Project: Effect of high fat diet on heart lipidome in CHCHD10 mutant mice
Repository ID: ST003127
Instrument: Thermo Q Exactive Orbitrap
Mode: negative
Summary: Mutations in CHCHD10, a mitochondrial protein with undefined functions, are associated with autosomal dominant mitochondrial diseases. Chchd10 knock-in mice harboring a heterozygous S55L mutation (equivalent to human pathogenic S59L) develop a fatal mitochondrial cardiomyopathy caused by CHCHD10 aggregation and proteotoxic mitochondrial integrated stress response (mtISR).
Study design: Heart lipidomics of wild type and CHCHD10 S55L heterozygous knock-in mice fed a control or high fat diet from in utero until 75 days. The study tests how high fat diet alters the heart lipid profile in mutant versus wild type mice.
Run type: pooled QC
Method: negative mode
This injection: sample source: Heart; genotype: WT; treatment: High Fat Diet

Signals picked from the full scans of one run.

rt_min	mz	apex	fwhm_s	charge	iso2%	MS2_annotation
17.04	1568.090	1.2e6	12	1	-
17.04	1496.042	1.2e6	8	1	48
17.04	1573.102	1.0e6	16	-	-
17.05	768.553	1.6e6	11	1	-
17.08	1531.094	1.5e6	10	1	59
17.10	828.576	1.5e8	11	1	14
17.10	836.543	1.1e7	13	1	15	PS 40:5, C46H80NO10P [M-H]-
17.10	860.581	6.8e6	11	-	-
17.10	864.577	4.3e6	10	1	-
17.10	819.551	1.7e6	18	-	-
17.10	818.548	1.4e6	9	-	-
17.12	896.563	2.2e6	13	1	17
17.14	814.539	4.1e6	11	1	16	PE 42:8, C47H78NO8P [M-H]-
17.16	824.544	2.2e6	14	1	-	C45H79NO10P-
17.23	749.581	6.6e6	10	1	11	SM 34:0;O2, C39H81N2O6P [M+HCOO]-
17.23	797.534	5.4e6	10	1	16	PG 38:4, C44H79O10P [M-H]-
17.28	818.534	3.6e6	12	1	-
17.28	806.495	1.8e6	9	1	18
17.30	738.508	8.2e7	11	1	12
17.30	836.580	2.9e7	11	1	15
17.33	786.529	1.5e7	12	1	-	PS 36:2, C42H78NO10P [M-H]-
17.33	1547.087	1.2e6	9	1	-
17.35	852.575	7.8e7	12	1	21	PC 38:5, C46H82NO8P [M+HCOO]-
17.35	862.596	4.6e6	12	1	17
17.35	1504.036	1.4e6	10	1	47
17.35	920.563	1.1e6	15	1	30	C48H84NNaO12P-
17.38	1572.099	2.6e6	10	1	67
17.40	764.523	1.7e8	12	1	13
17.40	1530.051	2.8e6	9	1	47
17.42	911.565	3.8e6	13	1	23	PI 40:5, C49H85O13P [M-H]-
17.42	832.511	2.2e6	15	1	-	C44H76NNaO10P-
17.45	797.604	1.1e7	12	1	12
17.45	761.582	3.7e6	12	1	11
17.47	887.565	5.4e7	12	1	16
17.47	878.591	6.7e6	22	1	16	PC 40:6, C48H84NO8P [M+HCOO]-
17.50	810.565	4.2e7	11	1	13	C44H80NO7P [M+HCOO]-
17.50	790.537	1.1e7	13	1	15	PE 40:6, C45H78NO8P [M-H]-
17.52	1223.762	2.2e6	11	1	31
17.55	776.548	1.0e6	12	1	-
17.57	836.581	2.4e7	12	1	14	C46H82NO7P [M+HCOO]-
17.57	1207.768	8.8e6	10	1	32
17.57	840.576	7.4e6	10	1	15
17.62	714.508	3.6e7	12	1	11
17.62	899.565	2.0e6	10	1	20	PI 39:4, C48H85O13P [M-H]-
17.65	1462.027	2.6e6	9	1	47
17.65	866.592	9.7e5	14	1	-	PC 39:5, C47H84NO8P [M+HCOO]-
17.67	809.508	1.0e6	14	-	-
17.70	746.513	4.7e8	11	1	13
17.70	1494.032	1.8e7	9	1	54
17.70	814.501	4.3e6	14	1	16
17.70	1512.041	9.9e5	12	1	-
17.72	836.544	3.3e7	12	1	16	PS 40:5, C46H80NO10P [M-H]-
17.72	776.522	8.6e6	11	1	16
17.72	1488.042	3.7e6	9	1	65
17.72	580.494	3.0e6	11	1	-	C35H66NO5-
17.72	1584.061	1.4e6	9	1	46
17.75	740.524	4.2e7	12	1	12	PE 36:3, C41H76NO8P [M-H]-
17.75	1520.047	9.0e6	9	1	53
17.77	1514.056	1.3e6	11	1	-
17.80	772.528	2.2e8	11	1	14	C45H76NO7P [M-H]-
17.80	812.544	1.1e7	12	1	17
17.80	1546.062	4.0e6	9	1	50
17.80	918.586	2.9e6	11	1	19
17.82	812.581	1.0e7	11	1	13	C44H82NO7P [M+HCOO]-
17.82	840.516	2.9e6	8	1	10	C46H76NNaO9P-
17.82	772.602	1.4e6	9	-	-
17.85	786.565	9.2e6	9	1	15	C43H81NO9P-
17.85	952.590	1.2e6	9	1	-
17.85	842.591	9.8e5	10	1	-
17.88	838.596	1.3e7	9	1	15
17.88	816.577	5.3e6	10	1	-	PC 35:2, C43H82NO8P [M+HCOO]-
17.88	761.533	3.9e6	10	1	11	PG 35:1, C41H79O10P [M-H]-
17.88	1580.103	1.8e6	11	1	93
17.90	854.592	3.2e7	11	1	16	PC 38:4, C46H84NO8P [M+HCOO]-
17.90	904.607	1.2e6	13	1	-
17.94	913.581	7.4e6	12	1	20	PI 40:4, C49H87O13P [M-H]-
17.94	818.570	5.1e6	10	1	14
17.94	868.563	4.9e6	13	1	43
17.96	878.592	5.8e8	11	1	16	PC 40:6, C48H84NO8P [M+HCOO]-
17.96	946.579	4.2e6	18	1	23	C50H86NNaO12P-
17.96	895.581	2.7e6	16	1	18
17.96	799.548	1.6e6	15	1	23	PG 38:3, C44H81O10P [M-H]-
17.96	219.650	1.4e6	11	-	-
17.98	764.523	4.7e7	13	1	14
17.98	887.565	8.7e6	13	1	17	PI 38:3, C47H85O13P [M-H]-
17.98	1598.114	1.9e6	9	1	-
18.00	1583.121	1.1e6	18	-	-
18.03	798.544	1.4e6	11	-	-
18.04	1543.144	9.7e5	7	1	43
18.06	922.581	1.9e6	13	1	-
18.06	673.481	1.2e6	13	1	-	PA 34:1, C37H71O8P [M-H]-
18.07	790.539	5.9e7	10	1	14
18.07	709.552	1.9e7	10	1	11
18.07	708.545	1.4e6	10	-	-
18.12	788.581	3.1e6	10	1	-
18.14	836.581	8.4e6	10	1	-
18.14	767.540	2.4e6	21	1	-
18.14	1556.105	1.6e6	9	1	50
18.17	722.513	1.3e8	11	1	12	C41H73NO7P-
18.17	752.523	6.0e6	11	1	13	PE 37:4, C42H76NO8P [M-H]-
